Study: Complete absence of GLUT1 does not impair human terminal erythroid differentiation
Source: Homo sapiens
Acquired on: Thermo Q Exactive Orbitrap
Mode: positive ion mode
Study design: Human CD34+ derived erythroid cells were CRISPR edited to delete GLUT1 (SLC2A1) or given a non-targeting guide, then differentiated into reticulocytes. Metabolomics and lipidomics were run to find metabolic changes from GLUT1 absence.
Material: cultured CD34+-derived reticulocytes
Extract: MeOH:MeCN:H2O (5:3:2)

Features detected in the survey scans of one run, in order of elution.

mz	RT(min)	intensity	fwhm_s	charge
326.8764	3.28	1.3e4	18	-
526.2876	3.28	6.6e3	11	-
852.4733	3.28	5.5e3	11	-
508.1883	3.28	5.1e3	4	-
523.3756	3.29	1.1e4	4	-
842.4442	3.29	8.1e3	19	-
224.9880	3.29	6.6e3	10	-
582.2067	3.29	6.2e3	15	-
256.2632	3.30	2.1e5	3	1
234.8938	3.30	6.1e3	16	-
142.1226	3.30	5.9e3	15	-
559.1309	3.31	7.5e3	34	-
603.3151	3.31	6.1e3	3	-
556.4413	3.31	6.1e3	23	-
171.1379	3.31	6.0e3	26	-
226.9513	3.32	1.9e5	18	-
784.4855	3.32	4.1e4	26	-
810.4996	3.32	3.0e4	20	1
646.6127	3.32	3.0e4	12	-
367.3356	3.32	2.7e4	4	1
482.3237	3.32	2.6e4	14	1
545.3573	3.32	1.9e4	4	-
148.9353	3.32	1.9e4	18	-
504.3056	3.32	1.4e4	13	-
595.4330	3.32	1.2e4	5	1
284.9100	3.32	7.6e3	15	-
521.3585	3.32	6.4e3	7	-
439.3819	3.32	6.3e3	27	-
266.8493	3.32	6.1e3	9	-
377.3258	3.32	5.9e3	31	-
718.6385	3.32	5.3e3	4	-
138.1026	3.32	5.3e3	8	-
413.3235	3.32	5.1e3	5	-
178.1590	3.32	4.9e3	8	-
150.9323	3.33	6.4e3	17	-
590.4776	3.33	6.2e3	5	-
867.5422	3.33	5.8e3	4	-
775.6383	3.33	5.6e3	23	-
698.5922	3.33	5.2e3	8	-
212.2008	3.33	4.9e3	5	-
208.8908	3.33	2.0e4	17	-
148.0869	3.33	7.7e3	23	-
225.1346	3.33	5.9e3	10	-
271.1666	3.33	4.9e3	5	-
115.5740	3.35	8.7e3	33	-
564.3654	3.35	8.0e3	7	-
232.8965	3.36	1.5e4	17	-
362.9259	3.36	9.5e3	12	-
270.9775	3.36	8.1e3	17	-
227.9547	3.36	7.3e3	17	-
261.0878	3.36	7.1e3	22	-
842.6014	3.36	6.1e3	5	-
148.1120	3.36	5.3e3	30	-
608.3910	3.36	5.2e3	3	-
369.2975	3.36	5.0e3	13	-
724.5245	3.36	4.9e3	5	-
971.5847	3.37	3.9e4	3	1
966.6292	3.37	3.4e4	3	1
336.3256	3.37	2.3e4	3	-
252.8761	3.37	1.0e4	18	-
430.9135	3.37	6.4e3	10	-
216.9226	3.38	1.4e5	18	-
218.9196	3.38	5.0e4	18	-
242.9253	3.38	1.7e4	18	-
841.5281	3.38	1.2e4	32	-
316.8477	3.38	9.2e3	18	-
243.9415	3.38	7.5e3	17	-
294.9387	3.38	7.5e3	16	-
420.8846	3.38	7.3e3	15	-
87.0811	3.38	6.7e3	14	-
908.5093	3.38	6.5e3	12	-
171.0994	3.38	6.2e3	19	-
123.0555	3.38	5.9e3	14	-
331.2072	3.38	5.8e3	5	-
666.6027	3.38	5.8e3	19	-
903.8192	3.38	5.8e3	17	-
140.1070	3.38	5.4e3	8	-
685.2036	3.38	5.2e3	6	-
152.1070	3.38	5.0e3	14	-
770.5086	3.39	2.4e4	29	-
774.5982	3.39	9.6e3	31	-
918.5395	3.39	6.6e3	12	-
274.8811	3.39	6.2e3	15	-
174.9380	3.39	6.0e3	18	-
487.3603	3.39	5.5e3	9	-
259.2055	3.39	5.3e3	9	-
850.2495	3.39	4.9e3	4	-
352.8971	3.39	1.3e4	15	-
215.0889	3.39	8.2e3	33	-
703.5736	3.39	5.0e3	3	-
284.2945	3.40	2.1e4	3	-
255.0584	3.40	1.7e4	33	-
301.1407	3.40	1.1e4	36	-
866.5395	3.40	9.1e3	22	-
703.5459	3.40	6.9e3	24	-
732.6097	3.40	6.2e3	15	-
254.8235	3.40	5.3e3	7	-
874.5507	3.40	5.0e3	14	-
185.8890	3.40	5.0e3	7	-
106.9510	3.41	9.3e3	17	-
790.6212	3.41	5.3e3	15	-
413.3235	3.41	5.0e3	5	-
158.9641	3.42	1.2e5	19	-
206.8938	3.42	3.3e4	18	-
140.9035	3.42	1.3e4	28	-
842.5224	3.42	9.5e3	33	-
306.8189	3.42	8.0e3	16	-
540.4463	3.42	7.6e3	35	-
249.1732	3.42	6.5e3	10	-
755.5757	3.42	6.4e3	20	-
364.3417	3.42	5.8e3	13	-
250.1775	3.42	5.6e3	10	-
135.0666	3.42	5.2e3	6	-
955.5895	3.43	2.7e4	3	1
950.6345	3.43	2.1e4	3	1
355.2816	3.43	8.7e3	24	-
795.5705	3.43	7.2e3	27	-
283.2629	3.43	5.9e3	17	-
271.1669	3.43	5.7e3	3	-
178.1589	3.43	5.6e3	16	-
196.8650	3.44	1.0e4	18	-
274.2737	3.44	9.4e3	33	-
137.1073	3.44	6.9e3	30	-
117.1025	3.44	6.7e3	24	-
322.0771	3.44	5.0e3	4	-
742.5680	3.45	1.7e4	3	1
771.5119	3.45	1.3e4	25	-
792.4906	3.45	1.1e4	27	-
198.8620	3.45	1.0e4	17	-
310.3102	3.45	7.5e3	6	-
397.3236	3.45	6.4e3	19	-
803.5749	3.45	6.2e3	23	-
769.6718	3.45	5.7e3	8	-
824.6479	3.45	5.0e3	4	-
81.0455	3.46	8.0e4	2	-
748.5265	3.46	5.4e4	30	1
87.0924	3.46	2.0e4	2	-
876.5669	3.46	8.9e3	19	-
385.3462	3.46	7.5e3	5	-
102.0748	3.46	6.6e3	29	-
483.4081	3.46	6.5e3	21	-
111.0557	3.46	5.8e3	4	-
835.6619	3.46	5.7e3	20	-
128.9537	3.46	5.3e3	5	-
97.0402	3.46	4.9e3	13	-
298.3102	3.46	2.5e4	3	-
223.1803	3.46	7.4e3	25	-
119.0899	3.46	7.3e3	33	-
342.8686	3.46	6.0e3	14	-
840.5245	3.47	2.3e4	31	-
698.5407	3.47	1.6e4	3	-
705.5893	3.47	6.5e3	25	-
256.8205	3.47	6.3e3	11	-
243.1353	3.47	6.1e3	20	-
797.5855	3.47	5.9e3	20	-
793.4935	3.47	5.6e3	11	-
236.9981	3.47	5.0e3	9	-
158.0812	3.47	4.8e3	7	-
123.0805	3.48	5.0e3	6	-
600.3626	3.49	6.4e3	6	-
90.5076	3.49	5.6e3	7	-
536.5032	3.50	7.3e4	4	1
496.3392	3.50	1.8e4	14	1
654.5144	3.50	1.1e4	2	-
578.3803	3.50	1.0e4	7	-
712.4899	3.50	6.2e3	12	-
276.1566	3.50	5.9e3	21	-
475.2970	3.50	5.5e3	5	-
812.5103	3.50	5.0e3	3	-
558.4851	3.51	1.1e5	5	1
518.4926	3.51	2.7e4	4	1
312.3256	3.51	2.1e4	3	-
461.3231	3.51	1.6e4	2	-
456.3676	3.51	1.6e4	2	-
484.3988	3.51	9.5e3	2	-
267.1564	3.51	8.6e3	61	-
213.1462	3.51	7.5e3	35	-
227.1251	3.51	7.0e3	33	-
804.5850	3.51	6.3e3	24	-
295.0898	3.51	5.7e3	6	-
858.5854	3.51	5.7e3	13	-
142.1225	3.51	5.5e3	2	-
190.0712	3.51	5.0e3	5	-
830.5509	3.52	6.7e3	11	-
144.1019	3.52	5.3e3	13	-
322.0771	3.52	5.2e3	11	-
817.5898	3.52	2.4e4	4	-
397.2294	3.52	1.5e4	2	-
518.3213	3.52	1.3e4	11	-
610.4879	3.52	1.1e4	2	-
229.1365	3.52	9.9e3	56	-
838.5555	3.52	8.9e3	19	-
842.6025	3.52	7.8e3	6	-
845.6207	3.52	6.1e3	3	-
767.5742	3.52	5.9e3	3	-
141.0716	3.52	5.0e3	3	-
212.2008	3.52	4.8e3	4	-
185.1146	3.53	1.2e4	30	-
793.5894	3.53	5.4e3	8	-
271.0935	3.53	5.3e3	6	-
856.5799	3.53	5.2e3	6	-
566.4620	3.55	6.8e3	2	-
525.3741	3.55	6.5e3	6	-
298.3103	3.55	5.7e3	3	-
522.4357	3.56	1.2e4	3	-
212.1359	3.56	7.0e3	34	-
464.1306	3.56	6.0e3	12	-
239.1487	3.56	5.0e3	16	-
527.3913	3.57	1.5e4	3	-
903.8194	3.57	5.7e3	3	-
483.3651	3.58	2.7e4	3	-
478.4097	3.58	2.1e4	3	-
636.5318	3.58	8.9e3	7	1
730.5725	3.58	6.5e3	24	-
773.5868	3.58	5.4e3	3	-
429.2397	3.58	1.1e5	3	1
387.3252	3.58	1.7e4	3	-
454.2919	3.58	1.1e4	2	-
190.0496	3.58	9.3e3	2	-
340.3569	3.58	6.9e3	3	-
257.1356	3.58	6.7e3	32	-
121.9746	3.58	5.8e3	26	-
142.1226	3.58	5.7e3	9	-
179.0636	3.58	5.5e3	9	-
369.2973	3.58	5.5e3	10	-
803.5417	3.59	6.0e4	3	1
279.1588	3.59	6.0e4	3	-
787.5068	3.59	3.2e4	13	-
531.3898	3.59	2.5e4	3	-
439.3388	3.59	2.0e4	3	-
167.0338	3.59	2.0e4	3	-
71.0864	3.59	1.6e4	3	-
113.1328	3.59	1.5e4	2	-
463.3314	3.59	1.2e4	5	-
434.3836	3.59	1.1e4	3	-
401.3411	3.59	1.0e4	4	-
471.2246	3.59	1.0e4	3	-
129.1024	3.59	6.6e3	9	-
614.5500	3.59	5.3e3	4	-
87.0811	3.59	4.9e3	11	-
366.3726	3.60	1.3e4	4	-
732.6090	3.60	6.1e3	7	-
890.5393	3.60	5.7e3	23	-
797.5271	3.60	5.7e3	9	-
533.7173	3.61	1.1e4	3	-
129.0547	3.61	7.4e3	4	-
393.2972	3.62	2.4e5	3	1
371.3152	3.62	1.5e5	3	1
416.3729	3.62	5.0e4	3	1
388.3416	3.62	2.3e4	4	-
259.1902	3.62	1.3e4	4	-
409.2709	3.62	1.2e4	4	-
241.1407	3.62	1.1e4	35	-
198.8620	3.62	9.6e3	9	-
254.8234	3.62	6.1e3	6	-
764.5213	3.63	1.4e5	18	1
786.5034	3.63	7.5e4	13	-
473.3175	3.63	5.4e4	3	1
808.4852	3.63	3.0e4	13	-
495.2992	3.63	2.8e4	3	-
518.3753	3.63	2.8e4	2	-
233.1147	3.63	2.1e4	35	-
138.9064	3.63	1.9e4	13	-
254.1567	3.63	1.7e4	54	-
312.3257	3.63	1.7e4	2	-
769.5487	3.63	1.6e4	4	-
270.2788	3.63	1.3e4	3	-
772.5193	3.63	8.2e3	13	-
783.0674	3.63	7.7e3	19	-
281.1647	3.63	7.3e3	32	-
878.2810	3.63	6.8e3	3	-
306.8188	3.63	6.3e3	6	-
151.1311	3.63	6.3e3	28	-
256.8204	3.63	6.3e3	6	-
867.5436	3.63	6.1e3	20	-
174.9380	3.63	6.0e3	7	-
866.4433	3.63	6.0e3	9	-
882.4904	3.63	5.8e3	9	-
240.2320	3.63	5.7e3	25	-
714.5053	3.63	5.7e3	14	-
830.5513	3.63	5.5e3	6	-
200.0319	3.63	5.4e3	4	-
274.8810	3.63	5.1e3	6	-
184.1332	3.64	4.9e3	26	-
855.2047	3.65	5.7e3	4	-
790.6228	3.65	5.3e3	6	-
537.3942	3.65	4.9e3	5	-
850.2498	3.65	4.1e4	5	1
747.5359	3.65	1.5e4	3	2
695.6534	3.65	6.9e3	4	-
225.1960	3.65	5.9e3	31	-
471.3439	3.66	1.6e4	5	-
881.7553	3.66	6.6e3	5	-
449.3618	3.67	2.9e4	3	-
224.9880	3.67	6.5e3	20	-
269.0741	3.67	5.7e3	5	-
520.3552	3.67	5.3e3	4	-
117.1025	3.67	4.9e3	6	-
383.3304	3.68	2.1e4	4	-
725.5202	3.68	1.9e4	3	2
407.3276	3.68	1.3e4	4	1
809.6648	3.68	1.1e4	4	-
796.5232	3.68	1.1e4	12	-
727.9964	3.68	8.8e3	3	-
856.5785	3.68	7.4e3	8	-
611.1846	3.68	6.9e3	34	-
172.1524	3.68	6.7e3	35	-
85.0767	3.69	6.0e4	3	-
641.4779	3.69	2.4e4	4	1
426.3723	3.69	2.4e4	4	1
87.0923	3.69	2.1e4	3	-
448.3543	3.69	1.2e4	3	-
145.1011	3.69	8.1e3	4	-
159.1168	3.69	7.1e3	3	-
429.0882	3.69	6.8e3	4	-
462.1458	3.70	2.0e5	5	1
483.0752	3.70	2.7e4	4	-
703.5065	3.70	2.5e4	3	2
705.9837	3.70	1.3e4	2	-
133.1012	3.70	8.1e3	4	-
739.5074	3.70	5.8e3	9	-
221.1534	3.70	5.4e3	13	-
81.0454	3.71	1.0e5	2	-
476.3282	3.71	1.9e4	4	-
123.0796	3.71	1.5e4	2	-
459.3015	3.71	1.2e4	2	-
479.3723	3.71	9.8e3	3	-
467.1014	3.71	2.1e5	4	1
445.1193	3.71	7.7e4	5	1
481.2835	3.71	9.6e3	3	-
415.1744	3.72	2.8e4	3	-
163.1116	3.72	1.4e4	3	-
812.5110	3.72	1.3e4	11	-
184.8887	3.73	2.2e5	2	-
184.0579	3.73	2.1e5	38	-
101.0714	3.73	1.7e5	4	-
330.2031	3.73	1.6e5	2	1
130.1590	3.73	1.5e5	3	-
289.1766	3.73	1.4e5	2	1
82.9456	3.73	1.3e5	13	-
213.1095	3.73	1.3e5	35	-
162.9068	3.73	1.2e5	2	-
88.1127	3.73	1.1e5	3	-
107.9671	3.73	1.1e5	2	-
171.1854	3.73	1.1e5	2	-
194.1174	3.73	1.0e5	2	-
112.1124	3.73	1.0e5	4	-
116.1436	3.73	8.3e4	3	-
326.8761	3.73	7.7e4	2	-
243.9413	3.73	6.9e4	2	-
206.8937	3.73	6.4e4	3	-
115.1232	3.73	6.4e4	3	-
248.1634	3.73	6.2e4	2	-
962.6698	3.73	6.2e4	2	1
190.9016	3.73	5.5e4	3	-
158.1538	3.73	5.2e4	3	-
204.0977	3.73	5.1e4	3	-
118.1228	3.73	5.1e4	3	-
320.8632	3.73	4.9e4	2	-
258.1458	3.73	4.8e4	4	-
242.8472	3.73	4.5e4	2	-
148.9352	3.73	4.1e4	3	-
141.0657	3.73	3.8e4	3	-
180.1017	3.73	3.6e4	3	-
135.0028	3.73	3.4e4	12	-
172.0941	3.73	3.2e4	2	-
208.8907	3.73	3.1e4	3	-
681.4934	3.73	3.0e4	2	2
141.1022	3.73	3.0e4	2	-
111.0920	3.73	2.9e4	2	-
213.0868	3.73	2.6e4	29	-
225.1345	3.73	2.6e4	2	-
185.8888	3.73	2.5e4	2	-
116.1072	3.73	2.3e4	4	-
318.1669	3.73	2.3e4	4	-
276.1188	3.73	2.1e4	37	-
310.8344	3.73	2.0e4	2	-
315.1670	3.73	1.8e4	11	-
125.0842	3.73	1.7e4	3	-
412.8523	3.73	1.7e4	2	-
809.4888	3.73	1.7e4	12	-
937.5790	3.73	1.5e4	2	-
478.8429	3.73	1.5e4	2	-
150.1124	3.73	1.4e4	1	-
276.1563	3.73	1.3e4	2	-
204.1228	3.73	1.3e4	2	-
683.9705	3.73	1.2e4	2	-
199.0939	3.73	1.1e4	35	-
132.9872	3.73	1.1e4	12	-
131.9617	3.74	2.4e5	2	-
173.2011	3.74	2.4e5	2	-
312.1926	3.74	2.3e5	2	-
353.2190	3.74	2.2e5	2	-
189.1132	3.74	2.0e5	2	-
362.9256	3.74	1.9e5	1	-
242.9251	3.74	1.7e5	2	-
128.1434	3.74	1.6e5	2	-
430.9131	3.74	1.6e5	1	-
105.9541	3.74	1.6e5	2	-
206.1398	3.74	1.3e5	2	1
